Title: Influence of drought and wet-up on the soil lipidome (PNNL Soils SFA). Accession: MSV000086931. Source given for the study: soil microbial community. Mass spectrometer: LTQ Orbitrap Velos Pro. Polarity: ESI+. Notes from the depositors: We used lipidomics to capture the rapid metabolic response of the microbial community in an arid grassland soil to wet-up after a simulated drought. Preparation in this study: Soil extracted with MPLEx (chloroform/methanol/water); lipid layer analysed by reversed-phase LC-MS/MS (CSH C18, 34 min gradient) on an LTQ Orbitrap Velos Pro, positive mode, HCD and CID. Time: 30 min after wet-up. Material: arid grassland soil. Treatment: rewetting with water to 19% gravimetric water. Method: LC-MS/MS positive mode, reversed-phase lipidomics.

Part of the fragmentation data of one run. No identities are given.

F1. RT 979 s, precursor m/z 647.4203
591.4056: 100;
535.3005: 54;
629.5472: 47;
479.2454: 37;
628.6956: 14;
423.1698: 9;
605.5971: 6;
480.2837: 5;
536.2854: 5;
611.5859: 4;
379.3625: 4

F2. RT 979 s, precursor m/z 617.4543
549.4345: 100;
599.4853: 20;
493.3419: 11;
481.3558: 10;
409.3016: 8;
425.3322: 7

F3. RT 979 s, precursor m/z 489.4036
431.3156: 100;
471.3567: 83;
444.3208: 15;
453.3472: 12;
470.2744: 11;
250.1610: 10;
433.2245: 8;
472.3573: 6;
251.2347: 5;
447.4010: 5;
443.3581: 5;
223.0589: 5;
461.4228: 4

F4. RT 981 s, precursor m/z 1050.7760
627.4312: 100;
609.4659: 37;
1032.8350: 28;
919.8129: 8;
558.3710: 4

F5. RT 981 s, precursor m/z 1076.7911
609.3947: 100;
519.4146: 79;
604.5036: 67;
296.1961: 49;
591.3849: 47;
422.3984: 41;
201.1228: 32;
314.2062: 30;
478.3014: 30;
632.4978: 29;
496.3120: 28;
627.4031: 28;
450.3920: 28;
397.2424: 27;
581.4010: 22;
173.1281: 18;
427.2909: 18;
537.4213: 17;
650.5092: 16;
310.2111: 16;
468.3132: 13;
586.4991: 13

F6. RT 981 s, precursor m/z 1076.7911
627.3818: 100;
609.4012: 42;
1058.7986: 28;
945.8090: 6;
558.4469: 5

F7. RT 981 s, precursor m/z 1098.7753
661.4047: 100;
1080.8536: 41;
643.4135: 30;
675.5151: 26;
657.5375: 12;
647.5094: 12;
1081.9003: 8;
985.7563: 6;
967.8559: 5;
804.6176: 5;
1062.9138: 5;
629.4423: 5;
786.5903: 4;
1054.9150: 4

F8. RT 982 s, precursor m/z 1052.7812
628.4709: 100;
629.4902: 72;
1034.8319: 58;
627.4584: 47;
610.4761: 30;
611.4574: 22;
609.4243: 17;
921.8586: 8;
903.6967: 5;
1035.9084: 5;
559.5107: 4

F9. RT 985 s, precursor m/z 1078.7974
628.4443: 100;
629.4394: 65;
1060.8120: 50;
627.4601: 48;
610.4432: 38;
611.4344: 26;
609.4404: 24;
947.7250: 5;
592.5112: 4

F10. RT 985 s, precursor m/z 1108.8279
609.3938: 100;
493.3974: 46;
591.3847: 37;
496.3055: 34;
784.8741: 26;
183.0067: 26;
478.2851: 25;
314.2125: 24;
274.1159: 23;
320.0096: 22;
1001.2473: 21;
338.7017: 21;
850.6462: 21;
362.6627: 20;
694.3984: 20;
280.8737: 19;
628.8717: 18

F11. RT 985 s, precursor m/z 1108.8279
1050.7913: 100;
627.4401: 23

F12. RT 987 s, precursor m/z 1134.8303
1077.8779: 100;
628.4791: 14;
627.4714: 13;
1076.8944: 9

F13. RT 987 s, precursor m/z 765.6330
605.5604: 100;
436.4140: 26;
623.5709: 22;
723.6235: 20;
376.3928: 15;
439.4244: 11;
765.6353: 10;
435.4298: 10;
481.4355: 6

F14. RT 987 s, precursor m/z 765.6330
647.6267: 100;
665.6176: 65;
747.6576: 44;
723.6883: 42;
629.6170: 22;
605.6723: 10;
747.0080: 9

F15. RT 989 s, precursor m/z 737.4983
719.6346: 100;
718.6634: 39;
582.5886: 38;
679.5790: 20;
596.5236: 13;
701.6539: 12;
380.3291: 10;
720.5318: 8;
595.5278: 8;
691.6336: 5;
678.8361: 4;
439.4003: 4

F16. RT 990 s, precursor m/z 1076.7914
627.3926: 100;
609.4277: 41;
1058.7919: 31;
945.7827: 6;
591.4758: 6;
628.2311: 5;
558.4257: 4

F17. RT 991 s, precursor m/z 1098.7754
661.4001: 100;
643.4017: 37;
1080.7969: 24;
675.4097: 24;
657.5234: 11;
625.3799: 4

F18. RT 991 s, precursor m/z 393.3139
268.1767: 100;
267.1509: 30;
375.3500: 28;
269.1880: 28;
335.2754: 25;
309.2373: 12;
283.2650: 9;
251.1902: 8;
211.0939: 8;
199.1454: 8;
297.2601: 7;
323.2263: 7;
291.2214: 5;
227.2336: 5

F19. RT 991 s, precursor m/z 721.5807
608.4524: 100;
590.4701: 14;
245.1351: 11;
703.5943: 10;
477.4273: 8;
358.2217: 8;
693.6253: 4

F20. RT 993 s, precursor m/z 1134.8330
1076.8567: 100;
627.4279: 26;
1116.8406: 6

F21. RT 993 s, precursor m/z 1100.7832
662.4337: 100;
1082.7815: 94;
676.4198: 81;
663.4988: 74;
677.4890: 65;
661.4232: 53;
644.3702: 46;
658.4153: 37;
645.4589: 36;
675.3792: 27;
659.4902: 24;
643.4900: 21;
657.4242: 16;
935.7416: 10;
917.6389: 9;
626.4034: 8;
1064.8743: 7;
1068.8971: 7;
607.6095: 6;
641.3929: 5;
680.4105: 4;
640.5819: 4

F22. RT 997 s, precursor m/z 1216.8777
1038.8787: 100;
350.1544: 20;
510.2314: 19;
1198.8890: 16;
364.1833: 11;
1056.8276: 7;
528.2607: 5;
1070.9709: 4

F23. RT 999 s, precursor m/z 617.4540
549.3848: 100;
599.4973: 24;
493.3304: 13;
481.3533: 12;
409.2820: 10;
425.3011: 8

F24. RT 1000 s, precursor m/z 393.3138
268.1283: 100;
267.1140: 34;
269.1440: 33;
375.3185: 32;
335.2538: 27;
309.2382: 13;
283.1606: 9;
323.2117: 8;
251.1269: 7;
199.0933: 7;
211.1589: 6;
297.2295: 6

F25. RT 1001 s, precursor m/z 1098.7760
661.3962: 100;
675.4177: 60;
643.3859: 49;
1080.7682: 34;
657.3824: 28;
1098.7772: 21;
592.4228: 6;
647.4199: 6;
933.8483: 5

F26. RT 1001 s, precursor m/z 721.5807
608.4846: 100;
703.5976: 19;
590.4812: 15;
245.1171: 12;
477.4036: 8;
358.2460: 8;
619.5289: 7;
633.5563: 4

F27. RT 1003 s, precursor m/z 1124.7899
661.4160: 100;
675.3801: 64;
643.4089: 51;
1106.8400: 39;
657.4409: 32;
625.3782: 6;
959.7285: 5;
592.4220: 5;
1066.9417: 4

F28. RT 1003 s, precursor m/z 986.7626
968.8975: 100;
968.0541: 36;
969.9359: 26

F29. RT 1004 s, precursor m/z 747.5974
634.5337: 100;
616.5220: 15;
729.6353: 13;
245.1493: 12;
503.4341: 10;
633.9135: 9;
358.2624: 8

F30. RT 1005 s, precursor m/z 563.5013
563.4955: 100;
423.2791: 84;
545.4427: 46;
495.3042: 44;
507.3551: 28;
439.2429: 22;
353.1689: 17;
237.1075: 15;
359.1787: 12;
327.2408: 11;
544.5319: 11;
265.2125: 9;
489.4870: 7;
251.2509: 7;
493.3074: 6;
546.4830: 5;
313.2113: 5;
527.5049: 5;
291.1455: 4;
367.2452: 4;
239.2164: 4;
293.3018: 4
